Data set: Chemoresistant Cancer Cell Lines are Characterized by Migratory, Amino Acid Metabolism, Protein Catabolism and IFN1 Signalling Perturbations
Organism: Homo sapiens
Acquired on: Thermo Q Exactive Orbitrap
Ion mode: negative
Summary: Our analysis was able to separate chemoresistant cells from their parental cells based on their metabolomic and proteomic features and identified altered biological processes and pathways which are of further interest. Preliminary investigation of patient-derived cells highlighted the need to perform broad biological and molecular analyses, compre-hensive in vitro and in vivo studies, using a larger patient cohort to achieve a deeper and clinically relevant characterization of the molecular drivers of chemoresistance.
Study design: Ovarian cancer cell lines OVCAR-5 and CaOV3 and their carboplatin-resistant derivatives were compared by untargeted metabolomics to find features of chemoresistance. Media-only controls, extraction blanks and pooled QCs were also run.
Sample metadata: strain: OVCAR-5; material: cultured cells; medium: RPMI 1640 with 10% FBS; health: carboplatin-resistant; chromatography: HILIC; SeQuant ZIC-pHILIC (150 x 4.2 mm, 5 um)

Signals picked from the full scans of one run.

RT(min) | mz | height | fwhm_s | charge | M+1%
10.46 | 283.801 | 1.1e6 | 68 | - | -
10.46 | 278.889 | 6.1e5 | 12 | - | -
10.46 | 280.887 | 5.8e5 | 23 | - | -
10.46 | 170.996 | 5.7e5 | 25 | - | -
10.47 | 128.073 | 1.7e6 | 15 | - | -
10.47 | 689.427 | 8.1e5 | 25 | - | -
10.47 | 408.798 | 4.3e5 | 8 | - | -
10.49 | 237.091 | 2.4e6 | 19 | - | -
10.49 | 152.002 | 2.3e6 | 12 | - | -
10.49 | 127.995 | 1.2e6 | 7 | - | -
10.49 | 191.020 | 6.8e5 | 20 | - | -
10.49 | 450.030 | 5.1e5 | 5 | - | -
10.49 | 265.148 | 4.9e5 | 13 | - | -
10.50 | 323.832 | 2.3e6 | 23 | - | -
10.50 | 327.827 | 1.8e6 | 30 | - | -
10.50 | 139.007 | 7.6e5 | 12 | - | -
10.50 | 354.203 | 4.7e5 | 15 | - | -
10.50 | 187.097 | 3.8e5 | 18 | - | -
10.52 | 418.895 | 8.1e5 | 25 | - | -
10.52 | 138.860 | 4.7e5 | 10 | - | -
10.53 | 226.937 | 1.8e6 | 28 | - | -
10.53 | 94.980 | 1.4e6 | 5 | - | -
10.53 | 509.961 | 5.5e5 | 24 | - | -
10.55 | 329.825 | 7.4e5 | 13 | - | -
10.55 | 490.147 | 3.7e5 | 8 | - | -
10.55 | 428.054 | 3.4e5 | 5 | - | -
10.56 | 313.734 | 2.8e5 | 9 | - | -
10.58 | 199.170 | 4.8e5 | 49 | - | -
10.58 | 221.947 | 3.7e5 | 7 | - | -
10.58 | 388.116 | 2.7e5 | 8 | - | -
10.59 | 547.317 | 4.8e5 | 9 | - | -
10.59 | 89.034 | 2.6e5 | 5 | - | -
10.61 | 203.867 | 3.8e5 | 5 | - | -
10.62 | 280.795 | 3.2e5 | 32 | - | -
10.64 | 252.952 | 9.4e5 | 11 | - | -
10.64 | 254.950 | 5.4e5 | 8 | - | -
10.64 | 224.023 | 3.2e5 | 9 | - | -
10.64 | 163.061 | 3.1e5 | 17 | - | -
10.64 | 678.268 | 2.9e5 | 6 | - | -
10.64 | 187.857 | 2.6e5 | 9 | - | -
